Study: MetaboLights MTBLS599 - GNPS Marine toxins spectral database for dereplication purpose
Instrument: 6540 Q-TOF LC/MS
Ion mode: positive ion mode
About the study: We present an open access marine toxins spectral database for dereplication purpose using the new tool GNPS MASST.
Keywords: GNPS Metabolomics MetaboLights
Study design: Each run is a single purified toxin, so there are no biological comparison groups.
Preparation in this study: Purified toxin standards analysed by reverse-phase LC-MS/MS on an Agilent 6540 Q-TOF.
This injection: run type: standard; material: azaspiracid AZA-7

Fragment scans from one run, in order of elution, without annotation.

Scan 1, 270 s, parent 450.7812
62.928 [1.00] 64.927 [0.42] 65.038 [0.11]
67.054 [0.38] 69.069 [0.15] 70.065 [0.24]
71.049 [0.13] 73.027 [0.22] 77.038 [0.32]
79.054 [0.15] 81.070 [0.20] 83.085 [0.11]
87.043 [0.25] 89.059 [0.68] 90.975 [0.10]
91.054 [0.26] 93.069 [0.18] 95.085 [0.12]
107.085 [0.14] 123.079 [0.14] 133.086 [0.12]
362.268 [0.20]

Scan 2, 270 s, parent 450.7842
62.928 [1.00] 64.926 [0.41] 65.039 [0.14]
67.054 [0.22] 69.070 [0.18] 70.064 [0.28]
71.049 [0.15] 73.028 [0.28] 77.038 [0.32]
79.053 [0.28] 80.053 [0.14] 81.070 [0.25]
87.044 [0.29] 89.059 [0.76] 91.053 [0.24]
95.085 [0.22] 105.068 [0.12] 107.084 [0.17]
119.085 [0.13] 133.085 [0.22] 168.137 [0.14]
362.267 [0.26]

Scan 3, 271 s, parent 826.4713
81.032 [0.22] 93.070 [0.08] 125.057 [0.06]
126.128 [0.07] 152.105 [0.06] 154.122 [0.21]
168.137 [0.22] 191.070 [0.23] 194.152 [0.06]
216.172 [0.07] 220.171 [0.18] 234.182 [0.10]
344.254 [0.15] 362.266 [0.74] 448.302 [0.06]
569.864 [0.20] 640.380 [0.16] 658.391 [0.39]
782.479 [0.08] 790.444 [0.09] 808.459 [0.35]
826.467 [1.00]

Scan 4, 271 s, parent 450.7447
62.923 [1.00] 64.921 [0.42] 67.048 [0.22]
69.064 [0.22] 70.059 [0.32] 71.042 [0.14]
73.021 [0.27] 77.031 [0.31] 79.047 [0.23]
80.046 [0.15] 81.063 [0.21] 83.077 [0.14]
87.036 [0.21] 89.051 [0.79] 91.046 [0.28]
95.077 [0.16] 133.073 [0.22] 154.108 [0.17]
168.122 [0.22] 191.053 [0.18] 362.235 [0.60]
363.237 [0.15]

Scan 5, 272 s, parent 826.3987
70.058 [0.06] 81.026 [0.09] 95.041 [0.07]
125.048 [0.11] 154.105 [0.09] 165.076 [0.07]
167.086 [0.06] 168.121 [0.07] 191.051 [0.22]
202.138 [0.10] 205.103 [0.07] 220.148 [0.14]
344.224 [0.09] 362.236 [0.65] 448.264 [0.05]
640.325 [0.08] 658.332 [0.30] 764.399 [0.09]
790.381 [0.06] 808.387 [0.28] 809.390 [0.08]
826.397 [1.00]

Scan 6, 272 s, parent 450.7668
62.928 [1.00] 64.927 [0.39] 67.053 [0.24]
69.069 [0.19] 70.064 [0.35] 73.028 [0.18]
77.038 [0.35] 79.053 [0.27] 80.053 [0.22]
81.070 [0.25] 87.044 [0.35] 89.059 [0.65]
91.054 [0.26] 93.068 [0.17] 95.085 [0.15]
119.084 [0.15] 123.080 [0.16] 133.086 [0.24]
168.137 [0.32] 191.069 [0.23] 362.268 [0.65]
363.271 [0.23]

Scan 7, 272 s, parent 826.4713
58.041 [0.07] 84.082 [0.07] 85.065 [0.06]
109.098 [0.06] 125.059 [0.15] 126.126 [0.12]
151.111 [0.08] 152.106 [0.06] 154.120 [0.09]
168.137 [0.29] 181.086 [0.09] 191.068 [0.23]
220.167 [0.10] 344.259 [0.07] 362.267 [0.54]
363.267 [0.10] 640.384 [0.13] 658.393 [0.26]
782.472 [0.06] 790.446 [0.07] 808.460 [0.29]
826.470 [1.00]

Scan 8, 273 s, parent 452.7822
62.928 [1.00] 64.926 [0.44] 65.038 [0.13]
67.053 [0.32] 69.070 [0.22] 70.065 [0.26]
73.028 [0.27] 73.064 [0.13] 77.038 [0.30]
79.054 [0.20] 80.054 [0.13] 81.069 [0.26]
87.044 [0.28] 89.059 [0.70] 90.976 [0.13]
91.053 [0.25] 95.085 [0.14] 107.085 [0.13]
133.086 [0.15] 168.137 [0.28] 362.267 [0.44]
446.287 [0.13]

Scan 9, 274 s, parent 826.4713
80.051 [0.11] 95.047 [0.15] 121.061 [0.09]
124.115 [0.08] 139.072 [0.10] 151.113 [0.18]
154.122 [0.35] 165.090 [0.19] 168.136 [0.24]
191.070 [0.09] 205.086 [0.08] 255.139 [0.08]
296.106 [0.14] 315.159 [0.13] 343.203 [0.12]
362.266 [0.27] 658.394 [0.30] 659.394 [0.11]
782.461 [0.11] 790.455 [0.08] 808.464 [0.33]
826.467 [1.00]

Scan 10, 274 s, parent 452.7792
62.929 [1.00] 64.926 [0.37] 65.039 [0.17]
67.054 [0.29] 69.070 [0.17] 70.065 [0.28]
73.028 [0.32] 77.038 [0.36] 79.053 [0.24]
80.053 [0.13] 81.068 [0.26] 87.043 [0.31]
88.076 [0.14] 89.059 [0.83] 91.054 [0.33]
93.069 [0.13] 95.085 [0.17] 105.070 [0.14]
133.085 [0.21] 168.138 [0.36] 362.267 [0.26]
446.289 [0.27]

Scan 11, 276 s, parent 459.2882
62.929 [1.00] 64.927 [0.42] 65.038 [0.12]
67.053 [0.35] 69.070 [0.23] 70.065 [0.30]
71.049 [0.12] 73.028 [0.20] 77.038 [0.25]
79.054 [0.26] 80.053 [0.13] 81.069 [0.22]
87.043 [0.26] 88.074 [0.11] 89.059 [0.67]
91.054 [0.30] 93.068 [0.15] 95.085 [0.18]
105.069 [0.14] 119.084 [0.13] 133.085 [0.18]
168.137 [0.14]

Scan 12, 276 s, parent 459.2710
62.928 [1.00] 64.927 [0.38] 65.038 [0.12]
67.054 [0.36] 69.069 [0.22] 70.065 [0.31]
71.049 [0.12] 71.085 [0.11] 73.028 [0.18]
73.064 [0.11] 77.038 [0.28] 79.053 [0.23]
81.069 [0.24] 87.043 [0.31] 89.059 [0.66]
91.054 [0.25] 93.069 [0.18] 95.084 [0.19]
105.069 [0.13] 119.084 [0.12] 121.100 [0.11]
133.086 [0.20]

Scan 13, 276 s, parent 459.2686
62.928 [1.00] 64.927 [0.40] 65.039 [0.11]
67.054 [0.35] 69.069 [0.19] 70.065 [0.28]
71.085 [0.13] 73.028 [0.24] 73.064 [0.18]
77.038 [0.34] 79.054 [0.22] 80.054 [0.16]
81.069 [0.26] 87.044 [0.38] 89.059 [0.67]
91.054 [0.28] 93.069 [0.15] 95.084 [0.16]
105.069 [0.13] 119.084 [0.13] 133.085 [0.22]
168.136 [0.13]

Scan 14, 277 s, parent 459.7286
62.922 [1.00] 64.920 [0.46] 67.047 [0.36]
69.062 [0.12] 70.058 [0.27] 71.042 [0.13]
71.078 [0.15] 73.021 [0.20] 77.030 [0.26]
79.046 [0.29] 80.045 [0.13] 81.061 [0.25]
87.035 [0.27] 89.050 [0.67] 91.044 [0.21]
93.060 [0.14] 95.075 [0.21] 105.058 [0.13]
107.074 [0.15] 133.072 [0.23] 168.121 [0.19]
362.230 [0.11]

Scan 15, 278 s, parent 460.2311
62.923 [1.00] 64.921 [0.40] 65.032 [0.16]
67.048 [0.39] 69.063 [0.22] 70.058 [0.32]
71.042 [0.16] 73.021 [0.29] 77.031 [0.33]
79.046 [0.32] 80.047 [0.18] 81.062 [0.23]
87.035 [0.27] 89.051 [0.88] 91.045 [0.27]
93.060 [0.21] 95.076 [0.18] 133.073 [0.24]
154.107 [0.15] 168.122 [0.58] 191.051 [0.22]
362.233 [0.29]

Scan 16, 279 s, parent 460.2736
62.928 [0.81] 64.927 [0.32] 67.054 [0.25]
69.069 [0.17] 70.065 [0.26] 71.049 [0.14]
73.028 [0.23] 77.038 [0.29] 79.054 [0.20]
81.033 [0.15] 81.069 [0.21] 87.043 [0.21]
89.059 [0.65] 91.053 [0.27] 93.070 [0.15]
95.084 [0.17] 133.085 [0.18] 154.122 [0.18]
168.137 [1.00] 191.069 [0.42] 220.169 [0.14]
362.267 [0.41]

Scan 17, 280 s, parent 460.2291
62.922 [1.00] 64.921 [0.52] 65.032 [0.18]
67.047 [0.33] 69.063 [0.21] 70.058 [0.42]
71.078 [0.17] 73.021 [0.29] 77.030 [0.32]
79.046 [0.23] 80.044 [0.16] 81.062 [0.23]
87.035 [0.31] 88.066 [0.16] 89.051 [0.98]
91.044 [0.25] 93.060 [0.22] 105.058 [0.16]
133.072 [0.28] 168.121 [0.64] 191.052 [0.23]
362.233 [0.32]

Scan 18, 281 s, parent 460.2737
62.929 [1.00] 64.927 [0.40] 65.038 [0.13]
67.054 [0.34] 69.069 [0.18] 70.065 [0.27]
71.049 [0.18] 71.085 [0.16] 73.028 [0.21]
73.064 [0.17] 77.038 [0.37] 79.053 [0.23]
80.052 [0.14] 81.069 [0.25] 87.043 [0.24]
89.059 [0.72] 90.976 [0.14] 91.054 [0.28]
93.070 [0.16] 95.084 [0.18] 133.085 [0.21]
168.138 [0.20]

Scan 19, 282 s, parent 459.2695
62.929 [1.00] 64.927 [0.46] 67.054 [0.33]
69.069 [0.25] 70.065 [0.34] 71.049 [0.15]
71.085 [0.11] 73.028 [0.23] 77.038 [0.42]
79.053 [0.16] 81.069 [0.21] 83.085 [0.12]
87.043 [0.24] 89.059 [0.69] 91.054 [0.24]
93.068 [0.19] 95.085 [0.15] 99.043 [0.12]
107.084 [0.12] 119.085 [0.12] 123.081 [0.12]
133.085 [0.20]

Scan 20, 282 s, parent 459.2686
62.929 [1.00] 64.926 [0.48] 65.038 [0.14]
67.054 [0.24] 69.069 [0.14] 70.065 [0.24]
71.049 [0.13] 71.085 [0.14] 73.028 [0.25]
77.038 [0.38] 79.054 [0.21] 80.053 [0.11]
81.069 [0.27] 87.044 [0.25] 88.075 [0.15]
89.059 [0.77] 91.054 [0.22] 93.069 [0.12]
95.085 [0.17] 105.069 [0.15] 107.084 [0.13]
133.086 [0.22]

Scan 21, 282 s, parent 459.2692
62.929 [1.00] 64.927 [0.39] 65.038 [0.12]
67.054 [0.30] 69.069 [0.14] 70.065 [0.32]
71.049 [0.17] 71.085 [0.14] 73.028 [0.18]
77.038 [0.37] 79.054 [0.20] 80.053 [0.15]
81.069 [0.24] 87.043 [0.21] 89.059 [0.54]
91.054 [0.20] 93.069 [0.13] 95.085 [0.17]
105.069 [0.11] 133.084 [0.21] 133.097 [0.11]
159.065 [0.10]

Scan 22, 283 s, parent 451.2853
62.929 [1.00] 64.927 [0.44] 65.038 [0.15]
67.054 [0.26] 69.070 [0.20] 70.064 [0.32]
71.049 [0.16] 71.085 [0.14] 73.027 [0.18]
77.038 [0.35] 79.053 [0.26] 81.068 [0.21]
87.043 [0.23] 89.059 [0.67] 91.054 [0.22]
93.069 [0.22] 95.085 [0.21] 105.069 [0.13]
107.084 [0.13] 119.085 [0.12] 123.116 [0.13]
133.085 [0.22]

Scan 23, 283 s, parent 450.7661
62.929 [1.00] 64.926 [0.45] 65.038 [0.14]
67.053 [0.36] 69.069 [0.22] 70.065 [0.27]
71.048 [0.14] 71.085 [0.12] 73.028 [0.16]
77.038 [0.41] 79.054 [0.17] 80.053 [0.13]
81.069 [0.28] 87.044 [0.23] 89.059 [0.72]
91.053 [0.25] 93.068 [0.19] 95.085 [0.21]
102.067 [0.09] 105.069 [0.13] 107.085 [0.14]
133.086 [0.19]

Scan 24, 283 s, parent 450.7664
62.929 [1.00] 64.927 [0.45] 65.037 [0.12]
67.053 [0.33] 69.069 [0.22] 70.065 [0.30]
71.048 [0.13] 71.085 [0.14] 73.028 [0.24]
77.038 [0.35] 79.054 [0.20] 81.069 [0.34]
87.044 [0.29] 88.075 [0.12] 89.059 [0.67]
91.054 [0.20] 93.069 [0.12] 95.084 [0.15]
107.085 [0.12] 109.099 [0.12] 119.084 [0.11]
133.085 [0.25]

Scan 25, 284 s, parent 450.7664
62.929 [1.00] 64.927 [0.44] 65.038 [0.10]
67.054 [0.38] 69.070 [0.24] 70.064 [0.30]
71.049 [0.13] 73.028 [0.19] 73.065 [0.11]
77.038 [0.41] 79.054 [0.21] 80.053 [0.18]
81.069 [0.26] 83.084 [0.10] 87.044 [0.25]
89.059 [0.68] 91.054 [0.27] 93.069 [0.26]
95.085 [0.16] 105.069 [0.12] 107.084 [0.14]
133.085 [0.20]

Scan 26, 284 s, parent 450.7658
62.928 [1.00] 64.927 [0.45] 65.038 [0.16]
67.053 [0.28] 69.069 [0.20] 70.065 [0.27]
73.028 [0.15] 73.065 [0.11] 77.038 [0.34]
79.054 [0.21] 80.051 [0.24] 81.069 [0.29]
87.043 [0.26] 89.059 [0.73] 90.976 [0.11]
91.054 [0.23] 93.068 [0.13] 94.065 [0.11]
95.084 [0.16] 105.069 [0.16] 109.100 [0.11]
133.087 [0.25]

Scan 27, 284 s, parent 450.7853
62.928 [1.00] 64.927 [0.53] 65.038 [0.12]
67.054 [0.34] 69.070 [0.27] 70.065 [0.25]
71.049 [0.16] 71.085 [0.14] 73.028 [0.21]
77.038 [0.48] 79.053 [0.22] 80.051 [0.13]
81.069 [0.23] 87.043 [0.29] 88.076 [0.12]
89.059 [0.99] 90.975 [0.11] 91.053 [0.28]
93.070 [0.17] 95.085 [0.18] 98.984 [0.12]
133.085 [0.15]

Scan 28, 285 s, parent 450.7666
62.928 [1.00] 64.927 [0.38] 67.053 [0.28]
69.069 [0.20] 70.065 [0.18] 71.049 [0.14]
73.028 [0.21] 77.038 [0.35] 79.054 [0.23]
81.069 [0.22] 87.043 [0.25] 89.059 [0.63]
90.976 [0.11] 91.054 [0.30] 93.069 [0.20]
95.085 [0.18] 107.084 [0.13] 109.099 [0.17]
119.085 [0.10] 123.079 [0.11] 123.116 [0.11]
133.087 [0.18]

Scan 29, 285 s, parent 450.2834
62.928 [1.00] 64.927 [0.34] 65.038 [0.15]
67.054 [0.31] 69.069 [0.23] 70.064 [0.25]
71.049 [0.15] 73.028 [0.18] 73.064 [0.15]
77.038 [0.28] 79.054 [0.27] 81.069 [0.25]
87.043 [0.27] 88.075 [0.13] 89.059 [0.79]
90.976 [0.14] 91.054 [0.26] 93.069 [0.16]
94.065 [0.13] 95.084 [0.17] 133.085 [0.17]
159.064 [0.12]

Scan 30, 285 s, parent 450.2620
62.928 [1.00] 64.927 [0.42] 65.038 [0.15]
67.053 [0.35] 69.069 [0.13] 70.065 [0.26]
71.049 [0.22] 71.085 [0.12] 73.028 [0.18]
77.038 [0.28] 79.054 [0.18] 80.053 [0.11]
81.069 [0.31] 84.080 [0.10] 87.044 [0.29]
89.059 [0.67] 91.054 [0.26] 93.070 [0.17]
95.085 [0.21] 98.984 [0.11] 105.070 [0.11]
133.085 [0.16]
